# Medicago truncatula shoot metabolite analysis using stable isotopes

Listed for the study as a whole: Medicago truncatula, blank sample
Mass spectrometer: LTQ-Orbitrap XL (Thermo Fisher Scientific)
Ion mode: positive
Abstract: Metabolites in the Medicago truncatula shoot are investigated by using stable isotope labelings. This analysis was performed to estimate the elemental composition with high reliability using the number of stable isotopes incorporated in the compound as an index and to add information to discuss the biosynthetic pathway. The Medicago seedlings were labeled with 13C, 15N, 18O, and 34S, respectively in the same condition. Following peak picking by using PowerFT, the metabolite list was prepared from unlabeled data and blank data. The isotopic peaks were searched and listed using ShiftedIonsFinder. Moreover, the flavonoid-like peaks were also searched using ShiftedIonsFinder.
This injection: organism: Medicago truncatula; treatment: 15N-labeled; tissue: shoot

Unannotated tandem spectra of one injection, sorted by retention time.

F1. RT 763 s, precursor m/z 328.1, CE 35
#mass Intensity
310.9 1.000
293.0 0.405
249.0 0.058
275.1 0.052
166.2 0.032

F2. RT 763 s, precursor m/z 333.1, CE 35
#mass Intensity
289.2 1.000
171.0 0.118
247.1 0.056
271.2 0.052

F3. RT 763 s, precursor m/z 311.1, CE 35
#mass Intensity
293.0 1.000
275.1 0.237

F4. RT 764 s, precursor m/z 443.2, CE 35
#mass Intensity
133.0 1.000
292.9 0.204
275.2 0.159
310.9 0.134

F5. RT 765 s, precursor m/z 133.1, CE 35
#mass Intensity
87.0 1.000
86.1 0.179
88.0 0.037

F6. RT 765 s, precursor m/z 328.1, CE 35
#mass Intensity
310.9 1.000
293.0 0.405
248.9 0.084
275.1 0.062
166.1 0.058

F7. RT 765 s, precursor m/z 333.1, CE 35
#mass Intensity
289.1 1.000
171.1 0.162
247.2 0.055
271.1 0.052

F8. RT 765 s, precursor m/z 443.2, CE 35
#mass Intensity
133.1 1.000
293.0 0.189
275.1 0.150
311.0 0.148
132.3 0.060

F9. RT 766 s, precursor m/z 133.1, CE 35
#mass Intensity
87.1 1.000
86.1 0.144

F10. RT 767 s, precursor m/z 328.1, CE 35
#mass Intensity
310.9 1.000
293.0 0.461
310.3 0.113
166.1 0.066
275.2 0.061
249.0 0.059

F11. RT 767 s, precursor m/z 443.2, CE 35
#mass Intensity
133.0 1.000
293.0 0.219
275.1 0.140
310.9 0.132
425.1 0.056

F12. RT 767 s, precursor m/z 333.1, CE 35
#mass Intensity
289.2 1.000
171.1 0.188
247.1 0.051
271.2 0.050

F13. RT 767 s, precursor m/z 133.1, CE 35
#mass Intensity
88.0 1.000
87.1 0.238

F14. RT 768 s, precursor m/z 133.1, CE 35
#mass Intensity
87.0 1.000
86.1 0.201
88.1 0.036

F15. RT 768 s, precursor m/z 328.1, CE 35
#mass Intensity
310.9 1.000
293.0 0.427
275.2 0.067
166.2 0.045

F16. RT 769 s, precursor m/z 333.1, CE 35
#mass Intensity
289.1 1.000
171.1 0.129
247.2 0.063
271.2 0.052

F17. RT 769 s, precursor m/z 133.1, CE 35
#mass Intensity
88.0 1.000
87.0 0.203

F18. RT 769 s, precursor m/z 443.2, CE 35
#mass Intensity
133.1 1.000
293.0 0.228
311.0 0.169
275.1 0.138
132.1 0.069
425.2 0.048

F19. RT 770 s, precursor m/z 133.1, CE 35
#mass Intensity
87.1 1.000
86.1 0.193
88.0 0.036

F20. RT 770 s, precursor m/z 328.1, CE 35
#mass Intensity
310.9 1.000
293.0 0.408
275.3 0.053

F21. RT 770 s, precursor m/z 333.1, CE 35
#mass Intensity
289.2 1.000
271.2 0.055
247.2 0.048
171.1 0.047

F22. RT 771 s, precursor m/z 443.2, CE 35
#mass Intensity
133.0 1.000
293.0 0.190
275.1 0.153
310.9 0.101
425.1 0.056

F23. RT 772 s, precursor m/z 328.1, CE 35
#mass Intensity
310.9 1.000
293.0 0.367
275.1 0.051

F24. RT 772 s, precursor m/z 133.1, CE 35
#mass Intensity
87.1 1.000

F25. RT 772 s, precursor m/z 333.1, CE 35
#mass Intensity
289.2 1.000
247.2 0.058
271.2 0.054
171.1 0.049

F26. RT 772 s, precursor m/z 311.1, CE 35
#mass Intensity
292.9 1.000
275.2 0.261

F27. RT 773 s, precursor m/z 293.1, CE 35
#mass Intensity
275.1 1.000
231.0 0.092
127.1 0.047
171.0 0.032

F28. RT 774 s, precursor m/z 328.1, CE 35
#mass Intensity
310.9 1.000
293.0 0.377
275.2 0.049

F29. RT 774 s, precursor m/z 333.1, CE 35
#mass Intensity
289.1 1.000
171.1 0.099
271.1 0.051
247.2 0.048

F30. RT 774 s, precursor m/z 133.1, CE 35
#mass Intensity
87.1 1.000

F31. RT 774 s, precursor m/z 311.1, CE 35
#mass Intensity
293.0 1.000
275.1 0.251

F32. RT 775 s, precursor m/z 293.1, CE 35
#mass Intensity
275.1 1.000
230.9 0.078
127.0 0.046
171.1 0.045

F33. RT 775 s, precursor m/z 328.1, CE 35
#mass Intensity
310.9 1.000
293.0 0.339
275.1 0.049
166.1 0.032

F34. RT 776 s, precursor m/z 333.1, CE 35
#mass Intensity
289.2 1.000
171.1 0.217
271.1 0.057
247.2 0.048

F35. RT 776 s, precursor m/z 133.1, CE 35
#mass Intensity
87.0 1.000

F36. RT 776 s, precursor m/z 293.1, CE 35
#mass Intensity
275.1 1.000
231.2 0.079
247.2 0.055
127.0 0.046
171.0 0.040

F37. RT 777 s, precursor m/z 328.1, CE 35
#mass Intensity
310.9 1.000
293.0 0.391
166.2 0.062
275.1 0.052

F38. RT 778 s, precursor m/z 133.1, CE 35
#mass Intensity
87.0 1.000

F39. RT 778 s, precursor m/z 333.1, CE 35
#mass Intensity
289.2 1.000
171.1 0.268
247.2 0.048
271.2 0.045
170.2 0.039

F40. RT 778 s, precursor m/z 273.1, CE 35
#mass Intensity
141.0 1.000
140.2 0.081

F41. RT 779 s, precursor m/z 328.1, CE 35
#mass Intensity
310.9 1.000
293.0 0.386
166.1 0.063
275.1 0.057

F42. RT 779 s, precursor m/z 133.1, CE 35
#mass Intensity
87.0 1.000

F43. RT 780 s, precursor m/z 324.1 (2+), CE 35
#mass Intensity
258.9 1.000
387.2 0.713
131.0 0.646
315.0 0.530
517.2 0.432
386.3 0.354
516.2 0.272
291.9 0.232
557.2 0.088
130.3 0.082
259.7 0.073
279.1 0.069
427.3 0.064
240.9 0.060
315.7 0.056
518.2 0.056
388.3 0.051
282.9 0.050
556.2 0.049
250.3 0.048
305.6 0.037
426.2 0.032
249.6 0.030
193.2 0.030

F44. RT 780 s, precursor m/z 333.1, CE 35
#mass Intensity
289.2 1.000
171.1 0.227
247.1 0.053
271.2 0.050

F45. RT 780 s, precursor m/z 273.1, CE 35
#mass Intensity
141.0 1.000
140.2 0.145
255.0 0.063
227.2 0.051

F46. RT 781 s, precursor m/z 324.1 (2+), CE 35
#mass Intensity
131.0 1.000
387.1 0.950
259.2 0.866
517.2 0.538
314.7 0.523
258.5 0.506
386.2 0.430
315.5 0.426
516.3 0.304
292.2 0.208
388.2 0.187
279.1 0.164
518.2 0.163
515.5 0.129
130.0 0.127
291.5 0.123
306.1 0.098
557.3 0.091
260.2 0.084
385.1 0.083
283.3 0.075
282.5 0.072
389.3 0.070
240.9 0.067
556.4 0.065
277.1 0.062
427.2 0.062
132.1 0.062

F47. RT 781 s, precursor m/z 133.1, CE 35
#mass Intensity
87.1 1.000

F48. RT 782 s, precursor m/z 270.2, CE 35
#mass Intensity
252.9 1.000
138.1 0.059

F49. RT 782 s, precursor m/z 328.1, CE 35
#mass Intensity
310.9 1.000
293.0 0.516
310.3 0.243
275.1 0.079
166.1 0.073

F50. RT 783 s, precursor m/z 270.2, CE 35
#mass Intensity
252.9 1.000

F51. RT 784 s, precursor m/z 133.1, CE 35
#mass Intensity
87.0 1.000
